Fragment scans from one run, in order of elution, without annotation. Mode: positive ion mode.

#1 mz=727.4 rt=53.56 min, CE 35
large, above 50% of base peak | 375.3 / 610.3 / 614.4 / 615.2 / 681.6 / 709.9
medium, 10-50% | 264.1 / 288.9 / 341.7 / 365.2 / 377.5 / 381.4 / 390.4 / 412.2 / 435.6 / 447.2 / 485.3 / 569.7 / 627.5 / 628.5 / 642.3 / 654.1 / 668.6 / 691.3 / 695.1 / 707.5 / 708.9 / 711.7

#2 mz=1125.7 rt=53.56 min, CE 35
large, above 50% of base peak | 1066.6 / 1067.6
medium, 10-50% | 1106.6 / 1107.7
small, below 10% | 995.6 / 996.7 / 1096.6

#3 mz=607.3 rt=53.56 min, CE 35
large, above 50% of base peak | 547.3
medium, 10-50% | 548.4
small, below 10% | 395.2 / 575.3

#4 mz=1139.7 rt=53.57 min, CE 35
large, above 50% of base peak | 1081.6
medium, 10-50% | 1121.6
small, below 10% | 1010.6

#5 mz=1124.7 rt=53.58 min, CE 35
large, above 50% of base peak | 1065.7 / 1066.6
medium, 10-50% | 1105.7 / 1106.7
small, below 10% | 994.6 / 995.7 / 1038.7 / 1095.7 / 1096.7

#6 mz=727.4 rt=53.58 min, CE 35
large, above 50% of base peak | 681.6
medium, 10-50% | 426.3 / 485.1 / 512.6 / 573.4 / 614.6 / 615.6 / 685.4 / 691.7 / 708.3 / 709.4
small, below 10% | 323.5 / 343.5 / 425.7 / 429.3 / 441.2 / 444.8 / 469.4 / 483.6 / 524.4 / 528.7 / 566.3 / 597.5 / 611.7 / 623.5 / 628.8 / 641.9 / 643.3

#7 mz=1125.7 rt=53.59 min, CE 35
large, above 50% of base peak | 1066.6 / 1067.7
medium, 10-50% | 1106.7 / 1107.7
small, below 10% | 995.9 / 996.7 / 1038.8 / 1039.7 / 1097.7

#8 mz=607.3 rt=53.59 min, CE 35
large, above 50% of base peak | 547.3
medium, 10-50% | 395.2 / 548.3
small, below 10% | 575.3

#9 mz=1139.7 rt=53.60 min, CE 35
large, above 50% of base peak | 1081.6
medium, 10-50% | 1121.6
small, below 10% | 1010.6

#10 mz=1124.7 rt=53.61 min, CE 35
large, above 50% of base peak | 1065.6 / 1066.6
medium, 10-50% | 1105.8 / 1106.7
small, below 10% | 994.6 / 995.6 / 1038.7 / 1096.7

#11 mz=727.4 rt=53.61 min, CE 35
large, above 50% of base peak | 681.6
medium, 10-50% | 374.3 / 404.9 / 416.7 / 447.3 / 477.6 / 504.9 / 559.2 / 564.6 / 597.6 / 609.7 / 612.7 / 614.4 / 615.6 / 639.2 / 668.9 / 708.3 / 709.6
small, below 10% | 391.2 / 473.1 / 515.3 / 516.3 / 546.4 / 576.7 / 596.2 / 628.7 / 669.9 / 693.3

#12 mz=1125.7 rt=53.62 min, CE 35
large, above 50% of base peak | 1066.6 / 1067.7
medium, 10-50% | 1106.6 / 1107.7
small, below 10% | 995.8 / 996.7 / 1096.7

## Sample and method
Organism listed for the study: Brassica oleracea var. capitata
Mass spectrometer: LTQ-FT (Thermo Fisher Scientific)
Sample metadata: tissue: leaf; cultivar: YR Seisyun; treatment: 6t compost
Title: Effect of compost for cabbage metabolites
Repository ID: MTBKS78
